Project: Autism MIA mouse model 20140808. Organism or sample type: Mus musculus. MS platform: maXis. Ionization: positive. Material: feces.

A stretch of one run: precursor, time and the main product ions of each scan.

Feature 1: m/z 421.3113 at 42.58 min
121.0943 ... 70 | 149.1268 ... 65 | 159.1106 ... 89 | 194.9999 ... 67 | 201.1649 ... 68 | 227.1587 ... 89 | 286.1759 ... 67 | 306.2269 ... 71 | 353.2704 ... 90 | 386.0916 ... 67 | 402.1452 ... 67 | 414.6581 ... 81 | 419.2804 ... 100 | 419.3524 ... 71

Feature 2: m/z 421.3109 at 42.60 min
105.0705 ... 24 | 121.1012 ... 23 | 135.1171 ... 26 | 203.1784 ... 29 | 225.1139 ... 19 | 227.1802 ... 23 | 229.1896 ... 19 | 247.2630 ... 21 | 336.2448 ... 22 | 363.2332 ... 20 | 366.2256 ... 23 | 378.2753 ... 23 | 384.2389 ... 22 | 421.3116 ... 100

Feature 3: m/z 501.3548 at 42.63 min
116.0734 ... 26 | 137.0614 ... 30 | 160.1087 ... 30 | 218.1523 ... 29 | 220.1392 ... 29 | 281.0439 ... 37 | 290.1332 ... 28 | 467.3666 ... 30 | 473.3710 ... 29 | 484.2911 ... 27 | 498.3251 ... 34 | 498.3894 ... 63 | 499.3539 ... 44 | 501.3529 ... 100

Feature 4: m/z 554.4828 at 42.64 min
137.0628 ... 32 | 159.1190 ... 50 | 207.1062 ... 30 | 232.1347 ... 28 | 312.2517 ... 100 | 330.2673 ... 43 | 379.2980 ... 29 | 482.2464 ... 28 | 537.3865 ... 35 | 551.2796 ... 31 | 551.3542 ... 38 | 551.6287 ... 53 | 552.3990 ... 69 | 554.4804 ... 46

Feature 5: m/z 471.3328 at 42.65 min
146.8223 ... 23 | 201.1113 ... 31 | 208.0944 ... 21 | 216.1409 ... 47 | 219.1517 ... 34 | 250.7462 ... 22 | 344.2249 ... 50 | 386.2392 ... 22 | 413.3206 ... 24 | 415.1012 ... 21 | 425.3853 ... 22 | 468.3550 ... 33 | 469.3637 ... 76 | 471.3275 ... 100

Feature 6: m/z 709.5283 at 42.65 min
247.8296 ... 31 | 281.1436 ... 26 | 323.1222 ... 26 | 351.2284 ... 48 | 416.3053 ... 27 | 445.8314 ... 26 | 568.5566 ... 26 | 705.4557 ... 26 | 706.5633 ... 29 | 707.4481 ... 52 | 707.4891 ... 41 | 707.5507 ... 33 | 707.7920 ... 26 | 709.5188 ... 100

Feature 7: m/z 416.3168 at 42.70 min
123.0480 ... 69 | 133.1004 ... 75 | 135.1176 ... 79 | 156.1308 ... 74 | 159.1266 ... 89 | 187.1460 ... 84 | 188.1238 ... 100 | 200.1154 ... 70 | 219.2198 ... 79 | 237.9204 ... 80 | 245.0986 ... 89 | 248.1369 ... 84 | 306.2633 ... 89 | 341.2707 ... 79

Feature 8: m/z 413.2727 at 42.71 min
109.1204 ... 34 | 111.0816 ... 34 | 277.1276 ... 35 | 278.1680 ... 32 | 299.9938 ... 42 | 313.2801 ... 27 | 345.2378 ... 100 | 346.0849 ... 25 | 367.1367 ... 32 | 371.1711 ... 34 | 401.2189 ... 27 | 411.2842 ... 53 | 411.3549 ... 60 | 413.2760 ... 68

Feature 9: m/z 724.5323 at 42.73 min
184.0722 ... 47 | 361.2591 ... 95 | 364.2596 ... 50 | 366.2719 ... 35 | 369.2926 ... 63 | 371.1652 ... 52 | 484.3617 ... 38 | 583.5082 ... 51 | 685.4127 ... 35 | 686.4357 ... 41 | 699.1325 ... 36 | 721.4818 ... 100 | 721.9818 ... 37 | 722.5045 ... 36

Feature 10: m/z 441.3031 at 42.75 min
88.9246 ... 54 | 95.0823 ... 59 | 114.1283 ... 56 | 116.8549 ... 43 | 139.1128 ... 44 | 188.1058 ... 44 | 202.1343 ... 56 | 377.3022 ... 44 | 381.1745 ... 52 | 397.3129 ... 44 | 425.3405 ... 42 | 439.2051 ... 44 | 439.3253 ... 44 | 441.3003 ... 100

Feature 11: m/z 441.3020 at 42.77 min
168.0754 ... 55 | 188.1126 ... 48 | 189.1695 ... 51 | 207.8335 ... 63 | 245.1169 ... 49 | 254.0568 ... 59 | 319.2272 ... 51 | 324.3350 ... 53 | 343.2898 ... 51 | 394.3218 ... 53 | 424.3831 ... 72 | 438.7903 ... 57 | 439.2390 ... 100 | 439.3702 ... 67

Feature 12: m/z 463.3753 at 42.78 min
135.1404 ... 52 | 151.0959 ... 47 | 154.1270 ... 49 | 165.0978 ... 54 | 177.0893 ... 45 | 178.1015 ... 55 | 217.0755 ... 49 | 234.1199 ... 55 | 268.1706 ... 91 | 419.2355 ... 55 | 421.3022 ... 48 | 425.3325 ... 47 | 461.3138 ... 100 | 461.3405 ... 72

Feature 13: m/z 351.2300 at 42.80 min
61.9848 ... 55 | 124.0886 ... 56 | 168.0337 ... 42 | 191.0635 ... 44 | 238.1342 ... 59 | 292.2359 ... 60 | 312.0307 ... 44 | 318.9281 ... 45 | 331.2896 ... 50 | 335.1479 ... 51 | 348.2917 ... 51 | 349.1793 ... 100 | 349.2684 ... 78 | 349.3279 ... 42

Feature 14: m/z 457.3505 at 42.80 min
98.0126 ... 44 | 107.0774 ... 38 | 160.1182 ... 39 | 173.0661 ... 35 | 285.2453 ... 35 | 295.1392 ... 38 | 357.2623 ... 40 | 407.3342 ... 35 | 441.3784 ... 40 | 454.3196 ... 42 | 455.2336 ... 40 | 455.3007 ... 51 | 455.3854 ... 35 | 457.3459 ... 100

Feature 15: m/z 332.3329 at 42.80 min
97.0621 ... 84 | 149.0906 ... 68 | 207.0082 ... 82 | 220.1296 ... 84 | 237.9594 ... 66 | 240.9027 ... 90 | 242.8986 ... 71 | 242.9234 ... 94 | 256.1332 ... 100 | 267.0900 ... 64 | 290.9253 ... 74 | 299.2675 ... 79 | 313.7154 ... 77 | 330.2264 ... 85

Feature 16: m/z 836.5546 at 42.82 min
147.1163 ... 46 | 441.2288 ... 28 | 449.1245 ... 27 | 479.3504 ... 34 | 566.4529 ... 24 | 651.5305 ... 100 | 652.5406 ... 53 | 652.5940 ... 32 | 654.6068 ... 29 | 832.5846 ... 24 | 834.5569 ... 32 | 834.5934 ... 40 | 834.6316 ... 36 | 836.5469 ... 78

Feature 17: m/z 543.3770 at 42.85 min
134.0606 ... 73 | 142.0310 ... 80 | 160.1259 ... 73 | 161.1390 ... 77 | 188.1422 ... 83 | 247.1378 ... 73 | 322.9250 ... 84 | 353.1776 ... 91 | 371.1583 ... 75 | 496.1066 ... 84 | 505.3123 ... 81 | 526.4474 ... 84 | 528.3624 ... 81 | 541.3735 ... 100

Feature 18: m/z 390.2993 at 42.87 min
148.0752 ... 33 | 164.9909 ... 40 | 170.0063 ... 33 | 176.1140 ... 37 | 200.0248 ... 34 | 255.1670 ... 35 | 263.2082 ... 31 | 268.3038 ... 32 | 321.0698 ... 34 | 329.2410 ... 30 | 368.7795 ... 37 | 388.2092 ... 34 | 388.3189 ... 35 | 390.2974 ... 100

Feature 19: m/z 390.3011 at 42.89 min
83.9046 ... 21 | 149.0544 ... 22 | 155.0124 ... 25 | 206.1253 ... 24 | 217.1455 ... 21 | 236.2664 ... 19 | 278.1306 ... 21 | 308.3015 ... 21 | 309.2553 ... 20 | 335.2211 ... 26 | 336.2048 ... 19 | 345.1856 ... 28 | 362.2031 ... 19 | 390.2987 ... 100

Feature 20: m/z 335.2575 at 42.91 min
92.9267 ... 8 | 103.9789 ... 9 | 123.0865 ... 10 | 133.9018 ... 10 | 163.1468 ... 9 | 182.8076 ... 8 | 241.2127 ... 10 | 244.1554 ... 8 | 247.1035 ... 9 | 269.0468 ... 10 | 289.2288 ... 9 | 333.2693 ... 10 | 333.3316 ... 9 | 335.2537 ... 100

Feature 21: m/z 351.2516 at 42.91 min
97.0406 ... 27 | 140.0592 ... 20 | 148.1599 ... 18 | 195.0531 ... 19 | 198.2178 ... 21 | 218.1076 ... 18 | 228.1132 ... 18 | 307.1817 ... 24 | 315.6910 ... 22 | 331.2985 ... 29 | 349.1880 ... 44 | 349.2271 ... 21 | 349.2711 ... 26 | 351.2479 ... 100

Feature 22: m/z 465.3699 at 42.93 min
127.0701 ... 53 | 234.8655 ... 49 | 241.1477 ... 53 | 297.2200 ... 50 | 328.1774 ... 46 | 344.2163 ... 55 | 434.3595 ... 53 | 446.3723 ... 69 | 450.3258 ... 56 | 462.3034 ... 50 | 463.1249 ... 47 | 463.2868 ... 100 | 463.3319 ... 79 | 463.3625 ... 91

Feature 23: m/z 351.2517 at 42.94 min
113.0748 ... 25 | 123.1382 ... 20 | 125.0565 ... 27 | 200.0953 ... 21 | 227.1175 ... 20 | 272.0594 ... 20 | 280.1175 ... 21 | 292.8827 ... 21 | 333.2003 ... 17 | 334.1592 ... 20 | 349.1916 ... 35 | 349.2356 ... 23 | 349.2711 ... 43 | 351.2499 ... 100

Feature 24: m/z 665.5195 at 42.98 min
64.0336 ... 17 | 224.0357 ... 19 | 270.2882 ... 17 | 381.3026 ... 18 | 598.4282 ... 20 | 627.2420 ... 17 | 662.4171 ... 21 | 662.5010 ... 22 | 663.3866 ... 18 | 663.4365 ... 43 | 663.4826 ... 30 | 663.5199 ... 29 | 663.9274 ... 33 | 665.5230 ... 100

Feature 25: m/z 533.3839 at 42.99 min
179.1008 ... 33 | 306.1795 ... 37 | 339.3007 ... 36 | 383.8461 ... 33 | 398.6933 ... 34 | 468.8864 ... 34 | 508.3127 ... 36 | 530.3854 ... 44 | 531.2715 ... 43 | 531.3319 ... 50 | 531.3494 ... 35 | 531.3649 ... 34 | 531.3909 ... 54 | 533.3790 ... 100

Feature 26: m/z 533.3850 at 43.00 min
151.8569 ... 51 | 194.9968 ... 47 | 202.1155 ... 63 | 216.1474 ... 59 | 298.2772 ... 47 | 321.0666 ... 56 | 369.3033 ... 48 | 437.2631 ... 53 | 449.2258 ... 76 | 479.2331 ... 47 | 509.2936 ... 68 | 531.2646 ... 61 | 531.3635 ... 100 | 531.3977 ... 92

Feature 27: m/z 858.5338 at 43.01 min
162.9541 ... 17 | 183.1414 ... 18 | 193.1198 ... 16 | 207.9974 ... 49 | 267.2661 ... 16 | 327.1557 ... 18 | 515.3119 ... 23 | 576.4590 ... 16 | 855.5902 ... 19 | 855.6390 ... 20 | 856.5338 ... 29 | 856.5762 ... 23 | 856.6148 ... 26 | 858.5295 ... 100

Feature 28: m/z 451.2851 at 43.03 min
202.1226 ... 31 | 205.1473 ... 32 | 226.1115 ... 26 | 230.1449 ... 29 | 237.9351 ... 28 | 329.1364 ... 38 | 338.2752 ... 26 | 381.2958 ... 31 | 404.2384 ... 26 | 433.2539 ... 28 | 448.2482 ... 27 | 449.2145 ... 26 | 449.3537 ... 49 | 451.2839 ... 100

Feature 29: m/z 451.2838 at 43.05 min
139.0912 ... 25 | 150.1316 ... 30 | 163.1441 ... 21 | 240.1514 ... 21 | 259.2838 ... 26 | 276.1608 ... 21 | 303.1175 ... 22 | 342.1294 ... 28 | 380.2722 ... 29 | 432.3598 ... 22 | 437.3439 ... 28 | 449.3474 ... 41 | 449.3976 ... 24 | 451.2802 ... 100

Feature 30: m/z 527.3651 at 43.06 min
159.0897 ... 36 | 246.2102 ... 37 | 323.1535 ... 50 | 342.3060 ... 47 | 415.2490 ... 40 | 453.3349 ... 39 | 461.1540 ... 39 | 473.7760 ... 39 | 477.8314 ... 36 | 509.9264 ... 42 | 521.3361 ... 38 | 524.3787 ... 54 | 525.2905 ... 73 | 527.3599 ... 100

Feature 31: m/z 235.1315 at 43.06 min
153.8528 ... 9 | 212.0016 ... 22 | 233.1286 ... 18 | 233.1802 ... 11 | 235.1304 ... 100

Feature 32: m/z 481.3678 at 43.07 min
124.9385 ... 11 | 219.0660 ... 12 | 247.1410 ... 13 | 256.2129 ... 11 | 265.1342 ... 12 | 270.0032 ... 10 | 285.3294 ... 12 | 382.4284 ... 11 | 405.7107 ... 11 | 453.3859 ... 11 | 468.3300 ... 11 | 479.2953 ... 20 | 479.3517 ... 18 | 481.3672 ... 100

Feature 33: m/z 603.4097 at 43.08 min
89.9756 ... 23 | 149.1344 ... 25 | 185.1270 ... 21 | 216.0693 ... 21 | 239.0896 ... 21 | 306.2762 ... 21 | 307.1119 ... 23 | 340.8656 ... 23 | 557.7405 ... 26 | 598.5698 ... 22 | 600.4067 ... 46 | 600.6001 ... 21 | 601.3687 ... 90 | 603.4092 ... 100

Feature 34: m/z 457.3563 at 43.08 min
92.9842 ... 79 | 133.1068 ... 58 | 203.1868 ... 49 | 214.1816 ... 49 | 254.1356 ... 53 | 333.2942 ... 52 | 387.2889 ... 54 | 397.1652 ... 60 | 413.3025 ... 69 | 437.3303 ... 58 | 440.3391 ... 100 | 440.3725 ... 51 | 454.3179 ... 67 | 455.3021 ... 80

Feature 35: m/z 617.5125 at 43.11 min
171.1207 ... 23 | 198.0503 ... 22 | 210.0813 ... 27 | 251.2409 ... 22 | 258.2194 ... 21 | 269.2236 ... 26 | 281.2604 ... 21 | 293.1230 ... 23 | 415.3202 ... 22 | 540.2709 ... 22 | 584.3620 ... 24 | 584.4261 ... 21 | 614.3483 ... 22 | 615.4579 ... 100

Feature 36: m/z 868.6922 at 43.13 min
101.0638 ... 44 | 184.0708 ... 100 | 217.1897 ... 44 | 368.2607 ... 52 | 443.3071 ... 46 | 506.2760 ... 44 | 542.4880 ... 50 | 591.2458 ... 46 | 593.2783 ... 69 | 593.3280 ... 49 | 865.5375 ... 45 | 865.5974 ... 72 | 866.5823 ... 48 | 866.6396 ... 58

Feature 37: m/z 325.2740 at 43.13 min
253.1289 ... 62 | 253.1985 ... 48 | 279.1399 ... 69 | 293.1277 ... 100 | 295.1328 ... 53 | 309.2941 ... 58 | 313.0542 ... 42 | 313.9872 ... 47 | 316.8441 ... 34 | 323.1363 ... 69 | 323.1827 ... 25

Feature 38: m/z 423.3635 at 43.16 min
124.0734 ... 62 | 133.0887 ... 78 | 145.1023 ... 63 | 158.0746 ... 60 | 194.0965 ... 77 | 203.1333 ... 60 | 247.1008 ... 62 | 270.2195 ... 71 | 281.8141 ... 68 | 327.2745 ... 60 | 329.1549 ... 62 | 421.2551 ... 66 | 421.3170 ... 100 | 423.3623 ... 84

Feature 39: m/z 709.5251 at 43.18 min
277.8496 ... 13 | 335.2184 ... 12 | 351.2271 ... 11 | 355.2565 ... 11 | 368.2652 ... 14 | 449.2434 ... 12 | 640.5184 ... 12 | 705.4513 ... 11 | 706.5380 ... 15 | 707.1846 ... 11 | 707.4163 ... 29 | 707.5430 ... 19 | 707.6871 ... 12 | 709.5246 ... 100

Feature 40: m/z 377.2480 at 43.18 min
123.1054 ... 58 | 131.0779 ... 82 | 146.8201 ... 100 | 253.1927 ... 69 | 276.2279 ... 76 | 289.1620 ... 80 | 303.1429 ... 73 | 305.1264 ... 71 | 308.1103 ... 64 | 333.2880 ... 73 | 366.0135 ... 60 | 375.2043 ... 82 | 375.2818 ... 80 | 375.3622 ... 100

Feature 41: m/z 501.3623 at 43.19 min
137.0634 ... 14 | 173.1056 ... 14 | 201.1175 ... 23 | 216.1397 ... 23 | 233.1259 ... 12 | 311.1361 ... 15 | 375.2935 ... 17 | 397.3043 ... 13 | 441.1911 ... 12 | 498.6081 ... 14 | 499.3250 ... 14 | 499.3694 ... 43 | 499.4048 ... 22 | 501.3630 ... 100

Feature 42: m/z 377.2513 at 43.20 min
109.0806 ... 24 | 126.0546 ... 28 | 127.8401 ... 24 | 163.0758 ... 22 | 168.9839 ... 22 | 178.1571 ... 21 | 251.1775 ... 26 | 270.0166 ... 35 | 271.0959 ... 30 | 321.9791 ... 21 | 336.2888 ... 23 | 375.1726 ... 21 | 375.2573 ... 30 | 377.2487 ... 100

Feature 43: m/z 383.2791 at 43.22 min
106.0655 ... 18 | 143.0852 ... 28 | 147.1403 ... 22 | 199.1540 ... 19 | 202.1734 ... 20 | 203.1755 ... 20 | 326.1526 ... 20 | 336.3214 ... 23 | 337.3250 ... 21 | 338.3337 ... 33 | 355.2210 ... 19 | 381.1922 ... 20 | 381.2986 ... 47 | 383.2777 ... 100

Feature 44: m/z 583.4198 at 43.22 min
228.1372 ... 20 | 255.2463 ... 24 | 298.3043 ... 26 | 303.1212 ... 21 | 324.2915 ... 26 | 327.1696 ... 20 | 331.2356 ... 21 | 358.3007 ... 21 | 503.2183 ... 21 | 547.3690 ... 24 | 580.4600 ... 23 | 580.6624 ... 23 | 581.4601 ... 28 | 583.4225 ... 100

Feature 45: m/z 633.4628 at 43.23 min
87.9203 ... 25 | 113.1360 ... 25 | 159.1286 ... 25 | 177.1658 ... 28 | 209.1165 ... 28 | 287.1866 ... 26 | 495.4400 ... 37 | 618.4346 ... 25 | 630.3193 ... 30 | 631.4037 ... 41 | 631.4266 ... 28 | 631.4413 ... 25 | 631.4849 ... 37 | 633.4566 ... 100

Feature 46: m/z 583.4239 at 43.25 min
119.0854 ... 19 | 133.0840 ... 21 | 167.9670 ... 22 | 225.0663 ... 20 | 268.3006 ... 20 | 275.1575 ... 21 | 298.2701 ... 19 | 324.3060 ... 19 | 335.2160 ... 21 | 339.1939 ... 21 | 580.4862 ... 21 | 580.7057 ... 21 | 581.3864 ... 24 | 583.4197 ... 100

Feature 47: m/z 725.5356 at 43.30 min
361.2697 ... 77 | 364.2625 ... 47 | 583.5228 ... 55 | 585.5375 ... 59 | 673.2864 ... 50 | 685.4223 ... 52 | 685.4510 ... 45 | 721.5389 ... 87 | 722.5103 ... 99 | 722.9799 ... 72 | 723.4399 ... 55 | 723.5138 ... 50 | 723.5266 ... 83 | 725.5286 ... 100

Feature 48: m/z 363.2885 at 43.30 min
150.0270 ... 24 | 193.0837 ... 30 | 223.0423 ... 25 | 226.9345 ... 31 | 260.2038 ... 30 | 270.2910 ... 26 | 295.0336 ... 23 | 297.0350 ... 41 | 317.2227 ... 28 | 327.2452 ... 26 | 361.1330 ... 26 | 361.2296 ... 24 | 361.2715 ... 53 | 363.2847 ... 100

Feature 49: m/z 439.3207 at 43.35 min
109.0307 ... 36 | 150.1366 ... 47 | 163.0758 ... 48 | 163.1088 ... 38 | 165.0828 ... 37 | 240.1393 ... 42 | 246.1886 ... 35 | 265.2542 ... 51 | 273.1820 ... 40 | 313.2581 ... 34 | 395.2300 ... 36 | 424.3396 ... 36 | 437.2343 ... 62 | 439.3162 ... 100

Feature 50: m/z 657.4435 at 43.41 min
245.0358 ... 23 | 351.2286 ... 49 | 485.3569 ... 26 | 531.4741 ... 29 | 534.3108 ... 24 | 601.4783 ... 25 | 609.4241 ... 27 | 637.9861 ... 24 | 653.4901 ... 32 | 654.4369 ... 25 | 654.4895 ... 48 | 654.5457 ... 27 | 655.4852 ... 68 | 657.4363 ... 100

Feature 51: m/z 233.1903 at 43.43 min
82.8842 ... 12 | 157.0860 ... 100 | 158.1020 ... 72 | 186.1160 ... 60 | 216.1331 ... 74 | 229.1447 ... 52

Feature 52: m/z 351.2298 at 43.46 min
67.9468 ... 11 | 234.1529 ... 18 | 263.2273 ... 26 | 289.9528 ... 3 | 322.2642 ... 7 | 348.8895 ... 26 | 349.1310 ... 16 | 349.1690 ... 14 | 349.2165 ... 33 | 349.2697 ... 100

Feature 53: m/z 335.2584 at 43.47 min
133.9500 ... 65 | 139.8991 ... 83 | 147.1185 ... 66 | 152.1434 ... 54 | 193.1415 ... 71 | 240.2679 ... 100 | 242.9017 ... 51 | 287.2335 ... 55 | 302.2423 ... 68 | 332.3308 ... 58 | 333.1670 ... 46 | 333.3050 ... 71 | 333.3301 ... 57 | 333.3667 ... 51

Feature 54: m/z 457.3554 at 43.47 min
108.0446 ... 51 | 142.9495 ... 44 | 159.1184 ... 45 | 187.1452 ... 44 | 205.1016 ... 46 | 399.3078 ... 48 | 419.0148 ... 44 | 428.3546 ... 43 | 441.3326 ... 73 | 454.3134 ... 60 | 455.1827 ... 50 | 455.2159 ... 44 | 455.3217 ... 49 | 455.3508 ... 100

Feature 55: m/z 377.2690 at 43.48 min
143.0852 ... 2 | 183.0659 ... 2 | 184.0870 ... 2 | 193.1528 ... 2 | 209.7554 ... 2 | 223.0008 ... 3 | 233.1107 ... 2 | 283.2410 ... 2 | 319.1878 ... 2 | 322.2253 ... 2 | 353.8696 ... 2 | 371.3502 ... 2 | 371.7334 ... 2 | 377.2658 ... 100

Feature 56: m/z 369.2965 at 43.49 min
93.0418 ... 42 | 109.1014 ... 34 | 137.1285 ... 35 | 162.1528 ... 37 | 186.0888 ... 37 | 211.1313 ... 29 | 252.1680 ... 28 | 286.9340 ... 27 | 289.1681 ... 34 | 323.2577 ... 30 | 349.3469 ... 37 | 367.2865 ... 52 | 367.3377 ... 34 | 369.2977 ... 100

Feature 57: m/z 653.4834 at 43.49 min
221.1488 ... 29 | 226.1146 ... 27 | 233.1775 ... 27 | 239.1328 ... 32 | 317.2072 ... 61 | 351.2317 ... 35 | 481.3200 ... 30 | 493.4288 ... 29 | 509.4417 ... 32 | 510.4577 ... 100 | 606.4282 ... 29 | 611.2167 ... 35 | 651.5090 ... 68 | 651.5775 ... 29

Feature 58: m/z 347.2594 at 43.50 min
125.0920 ... 61 | 126.1015 ... 100 | 171.9721 ... 66 | 203.1700 ... 33 | 235.8632 ... 44 | 245.1571 ... 52 | 255.2814 ... 9 | 289.1613 ... 84 | 299.1292 ... 39 | 318.1797 ... 45 | 329.0211 ... 47 | 344.2628 ... 56 | 345.2670 ... 47

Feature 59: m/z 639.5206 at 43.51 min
104.1049 ... 12 | 177.0630 ... 14 | 180.0601 ... 13 | 256.1468 ... 14 | 325.2463 ... 18 | 332.2250 ... 13 | 417.3001 ... 16 | 495.4445 ... 20 | 496.4395 ... 18 | 595.2824 ... 14 | 636.4333 ... 18 | 637.4215 ... 16 | 637.7710 ... 13 | 639.5156 ... 100

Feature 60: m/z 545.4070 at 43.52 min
125.1011 ... 17 | 137.0603 ... 29 | 149.1033 ... 17 | 206.0915 ... 17 | 265.1770 ... 17 | 276.0823 ... 15 | 294.1298 ... 15 | 320.1933 ... 19 | 428.3024 ... 17 | 475.1072 ... 17 | 530.6500 ... 16 | 543.1237 ... 17 | 543.2701 ... 17 | 545.4005 ... 100

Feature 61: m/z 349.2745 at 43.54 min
125.1341 ... 36 | 139.0280 ... 32 | 244.7212 ... 40 | 251.1205 ... 27 | 254.2497 ... 37 | 314.6636 ... 29 | 316.2918 ... 28 | 317.1765 ... 37 | 331.3296 ... 34 | 338.8531 ... 28 | 347.1573 ... 22 | 347.2517 ... 100 | 347.2944 ... 35 | 347.3240 ... 40

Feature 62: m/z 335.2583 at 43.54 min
139.8498 ... 14 | 196.7647 ... 26 | 203.0706 ... 27 | 223.0808 ... 28 | 295.9255 ... 28 | 317.2827 ... 30 | 329.6776 ... 20 | 333.1127 ... 28 | 333.1922 ... 32 | 333.2397 ... 100 | 333.2827 ... 36 | 333.3303 ... 35 | 335.2537 ... 96

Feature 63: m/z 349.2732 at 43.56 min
147.9756 ... 23 | 165.1794 ... 19 | 265.2469 ... 28 | 273.0169 ... 17 | 295.8735 ... 22 | 301.1020 ... 12 | 304.2604 ... 17 | 306.1119 ... 17 | 331.2962 ... 11 | 332.1219 ... 14 | 333.1990 ... 14 | 347.2509 ... 31 | 347.2972 ... 19 | 349.2697 ... 100

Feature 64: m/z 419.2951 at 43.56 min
137.0676 ... 42 | 267.1805 ... 43 | 288.2009 ... 52 | 317.2289 ... 50 | 347.3306 ... 50 | 351.2314 ... 100 | 354.1714 ... 49 | 389.3098 ... 49 | 405.4254 ... 45 | 416.2857 ... 43 | 416.3090 ... 43 | 417.1866 ... 65 | 417.2434 ... 55 | 417.3193 ... 63

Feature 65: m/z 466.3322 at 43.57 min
137.0932 ... 44 | 161.1360 ... 44 | 174.0849 ... 55 | 241.1441 ... 44 | 268.1616 ... 99 | 284.2046 ... 45 | 401.2205 ... 60 | 417.2622 ... 50 | 427.3522 ... 100 | 428.3528 ... 79 | 463.2093 ... 52 | 463.3343 ... 48 | 464.3160 ... 65 | 464.3768 ... 48

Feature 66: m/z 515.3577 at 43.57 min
214.1228 ... 41 | 218.1527 ... 55 | 235.0965 ... 42 | 310.1748 ... 44 | 314.2080 ... 39 | 326.1768 ... 39 | 329.1931 ... 39 | 395.2881 ... 38 | 429.3419 ... 41 | 469.3622 ... 50 | 498.4527 ... 51 | 512.4186 ... 47 | 513.4272 ... 41 | 515.3549 ... 100

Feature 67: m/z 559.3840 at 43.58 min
266.2847 ... 71 | 267.1453 ... 75 | 274.1817 ... 66 | 297.1477 ... 85 | 407.2419 ... 67 | 458.9661 ... 66 | 486.3097 ... 67 | 517.2264 ... 67 | 539.4515 ... 66 | 556.3700 ... 66 | 556.4495 ... 97 | 557.3580 ... 90 | 557.4545 ... 85 | 557.5092 ... 100

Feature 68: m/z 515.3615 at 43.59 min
129.0885 ... 64 | 144.0786 ... 67 | 190.1137 ... 62 | 202.1236 ... 67 | 217.1483 ... 88 | 218.1926 ... 65 | 225.1167 ... 63 | 238.1864 ... 64 | 351.3115 ... 67 | 378.2363 ... 79 | 499.4869 ... 65 | 512.3585 ... 67 | 513.3531 ... 78 | 513.3970 ... 100

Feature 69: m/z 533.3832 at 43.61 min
140.0687 ... 12 | 203.1955 ... 12 | 231.1567 ... 10 | 234.1501 ... 10 | 394.3136 ... 10 | 407.2225 ... 10 | 417.9618 ... 11 | 433.2665 ... 11 | 520.3431 ... 13 | 530.8690 ... 10 | 531.2720 ... 12 | 531.3664 ... 18 | 531.3799 ... 16 | 533.3831 ... 100

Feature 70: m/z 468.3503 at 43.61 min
175.1470 ... 21 | 185.0704 ... 20 | 187.0476 ... 32 | 201.1542 ... 23 | 216.1360 ... 21 | 268.1621 ... 21 | 397.3202 ... 21 | 410.2455 ... 21 | 427.3387 ... 36 | 452.3075 ... 27 | 465.2620 ... 21 | 465.3744 ... 30 | 466.3656 ... 40 | 468.3433 ... 100

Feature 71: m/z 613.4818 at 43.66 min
103.0804 ... 50 | 227.2157 ... 44 | 233.1800 ... 58 | 261.1214 ... 44 | 287.1928 ... 45 | 289.1877 ... 55 | 319.2285 ... 47 | 351.2180 ... 51 | 410.3412 ... 44 | 453.0762 ... 45 | 610.3406 ... 47 | 610.4519 ... 69 | 611.4515 ... 100 | 613.4744 ... 77

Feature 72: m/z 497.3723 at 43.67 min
128.1480 ... 70 | 177.1125 ... 61 | 216.1420 ... 66 | 245.7702 ... 64 | 265.2277 ... 56 | 431.3471 ... 74 | 431.4834 ... 60 | 432.3719 ... 57 | 449.2371 ... 63 | 465.1118 ... 62 | 468.8114 ... 58 | 495.2028 ... 66 | 495.3697 ... 82 | 497.3761 ... 100

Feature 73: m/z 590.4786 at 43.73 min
174.1354 ... 16 | 191.1107 ... 18 | 324.3349 ... 15 | 359.2013 ... 15 | 512.7242 ... 17 | 548.4083 ... 25 | 574.4031 ... 15 | 576.4448 ... 56 | 577.4418 ... 34 | 587.1833 ... 18 | 587.3892 ... 33 | 587.5266 ... 24 | 588.4092 ... 16 | 590.4756 ... 100

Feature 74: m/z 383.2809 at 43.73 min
133.1024 ... 21 | 135.1358 ... 27 | 163.1572 ... 25 | 285.1854 ... 24 | 315.0664 ... 20 | 363.3246 ... 19 | 365.3115 ... 18 | 366.2032 ... 23 | 367.3361 ... 20 | 368.3333 ... 20 | 381.2427 ... 18 | 381.2996 ... 37 | 381.3426 ... 21 | 383.2759 ... 100

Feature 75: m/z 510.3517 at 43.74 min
184.0817 ... 36 | 202.1232 ... 33 | 231.1538 ... 30 | 233.1382 ... 63 | 257.2233 ... 30 | 421.2001 ... 33 | 422.9444 ... 30 | 441.3394 ... 49 | 441.5339 ... 32 | 442.3449 ... 31 | 453.3274 ... 34 | 463.3139 ... 30 | 480.3263 ... 33 | 510.3466 ... 100

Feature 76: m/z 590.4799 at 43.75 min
202.1255 ... 20 | 217.1432 ... 20 | 375.3537 ... 20 | 506.4847 ... 29 | 532.9282 ... 20 | 554.8662 ... 23 | 574.5078 ... 21 | 576.4390 ... 100 | 576.5865 ... 20 | 577.4479 ... 43 | 587.4044 ... 21 | 588.3160 ... 33 | 588.4342 ... 32 | 588.4891 ... 22

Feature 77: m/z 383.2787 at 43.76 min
106.0676 ... 20 | 122.0616 ... 19 | 125.1343 ... 19 | 187.1428 ... 17 | 214.9916 ... 19 | 257.1945 ... 20 | 283.2482 ... 20 | 315.2251 ... 19 | 339.3405 ... 23 | 341.8947 ... 18 | 381.2502 ... 18 | 381.3006 ... 30 | 381.3300 ... 20 | 383.2750 ... 100

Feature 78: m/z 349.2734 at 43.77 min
123.0784 ... 5 | 136.0570 ... 5 | 173.1001 ... 5 | 200.0808 ... 4 | 207.9906 ... 5 | 223.0984 ... 5 | 223.1311 ... 6 | 238.1648 ... 5 | 299.9994 ... 5 | 303.0447 ... 5 | 334.2965 ... 6 | 347.1644 ... 5 | 347.3348 ... 5 | 349.2697 ... 100

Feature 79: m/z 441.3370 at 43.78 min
147.1180 ... 65 | 165.0877 ... 100 | 211.1541 ... 57 | 238.0574 ... 75 | 283.0832 ... 61 | 301.2060 ... 70 | 306.2446 ... 57 | 403.3507 ... 59 | 421.2398 ... 58 | 423.2787 ... 58 | 427.3484 ... 80 | 438.3173 ... 58 | 439.2973 ... 96 | 439.3337 ... 58

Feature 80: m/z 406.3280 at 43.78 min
109.1027 ... 60 | 119.1049 ... 29 | 139.1123 ... 33 | 161.1296 ... 30 | 173.1358 ... 35 | 201.1662 ... 35 | 213.1675 ... 31 | 217.1882 ... 30 | 227.1751 ... 32 | 245.1887 ... 29 | 327.2635 ... 50 | 360.3344 ... 30 | 391.3389 ... 39 | 406.3251 ... 100

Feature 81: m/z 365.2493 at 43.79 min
121.1032 ... 51 | 142.1209 ... 39 | 177.9843 ... 45 | 213.1321 ... 61 | 230.1204 ... 69 | 231.2106 ... 44 | 255.2269 ... 48 | 285.1310 ... 57 | 321.2938 ... 56 | 339.3361 ... 58 | 347.2901 ... 51 | 363.2882 ... 99 | 363.3426 ... 45 | 365.2498 ... 100

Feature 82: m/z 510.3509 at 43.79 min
156.0805 ... 38 | 188.0993 ... 35 | 216.1326 ... 41 | 219.0952 ... 32 | 262.1508 ... 39 | 304.1776 ... 33 | 441.3364 ... 100 | 442.3605 ... 37 | 443.3354 ... 42 | 449.3975 ... 41 | 452.3741 ... 33 | 497.3545 ... 39 | 508.2796 ... 36 | 508.4067 ... 34

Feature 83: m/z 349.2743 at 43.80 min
109.0785 ... 4 | 175.1389 ... 4 | 190.9537 ... 3 | 201.7834 ... 3 | 267.2982 ... 3 | 276.7032 ... 3 | 283.3010 ... 3 | 295.1838 ... 3 | 301.9315 ... 3 | 304.7435 ... 5 | 347.1425 ... 3 | 347.1814 ... 4 | 347.2787 ... 4 | 349.2711 ... 100

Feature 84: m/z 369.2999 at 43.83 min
107.0941 ... 12 | 128.1417 ... 13 | 133.1047 ... 12 | 149.1322 ... 12 | 158.0995 ... 15 | 173.1397 ... 13 | 240.1796 ... 15 | 301.2118 ... 12 | 307.1856 ... 18 | 339.8463 ... 14 | 347.8065 ... 18 | 363.7454 ... 14 | 367.2846 ... 12 | 369.2975 ... 100

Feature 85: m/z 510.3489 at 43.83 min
139.1220 ... 11 | 177.1686 ... 10 | 218.1116 ... 12 | 232.1404 ... 10 | 233.1473 ... 11 | 234.1503 ... 11 | 272.0988 ... 10 | 332.3624 ... 12 | 397.2926 ... 13 | 441.3340 ... 13 | 441.3845 ... 11 | 442.3396 ... 17 | 508.3625 ... 12 | 510.3437 ... 100

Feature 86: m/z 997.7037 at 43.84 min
146.9741 ... 11 | 347.2690 ... 13 | 351.2137 ... 12 | 401.2978 ... 15 | 421.1674 ... 12 | 442.3532 ... 14 | 451.3059 ... 11 | 466.3190 ... 11 | 553.7241 ... 12 | 750.4017 ... 12 | 753.5916 ... 11 | 967.6610 ... 12 | 994.6231 ... 11 | 997.7030 ... 100

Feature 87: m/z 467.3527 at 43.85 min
141.1367 ... 52 | 147.1210 ... 38 | 160.1234 ... 47 | 188.1123 ... 45 | 215.1197 ... 39 | 259.1208 ... 52 | 340.1917 ... 75 | 358.1653 ... 37 | 417.2481 ... 38 | 452.3165 ... 50 | 464.2469 ... 40 | 465.2619 ... 100 | 465.3218 ... 51 | 465.3720 ... 94

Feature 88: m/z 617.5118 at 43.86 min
127.0141 ... 21 | 135.0062 ... 22 | 142.9330 ... 21 | 161.1315 ... 25 | 305.8936 ... 35 | 320.2615 ... 21 | 323.2719 ... 25 | 389.3069 ... 23 | 393.1613 ... 23 | 462.1884 ... 21 | 475.3012 ... 25 | 549.3154 ... 21 | 615.3618 ... 41 | 615.4674 ... 100

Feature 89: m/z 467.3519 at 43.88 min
79.0996 ... 26 | 98.9877 ... 29 | 187.0364 ... 46 | 189.1295 ... 25 | 202.1168 ... 26 | 217.1608 ... 28 | 428.3589 ... 28 | 428.4000 ... 26 | 429.3677 ... 31 | 449.2378 ... 34 | 450.3300 ... 42 | 464.3486 ... 23 | 465.2471 ... 38 | 465.3683 ... 100

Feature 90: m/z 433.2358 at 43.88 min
121.1121 ... 31 | 134.1066 ... 32 | 163.0706 ... 32 | 214.1223 ... 39 | 216.1400 ... 100 | 348.1472 ... 51 | 371.1889 ... 33 | 375.2146 ... 38 | 395.2891 ... 32 | 400.2661 ... 33 | 417.2528 ... 37 | 431.2651 ... 40 | 431.3538 ... 36 | 433.2301 ... 71

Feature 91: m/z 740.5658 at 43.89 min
77.8858 ... 51 | 161.1339 ... 47 | 184.0724 ... 100 | 218.7806 ... 55 | 245.2347 ... 47 | 250.1730 ... 62 | 340.2528 ... 47 | 341.2328 ... 56 | 383.2610 ... 49 | 607.4172 ... 51 | 668.5220 ... 46 | 736.5555 ... 84 | 737.5048 ... 74 | 738.5473 ... 62
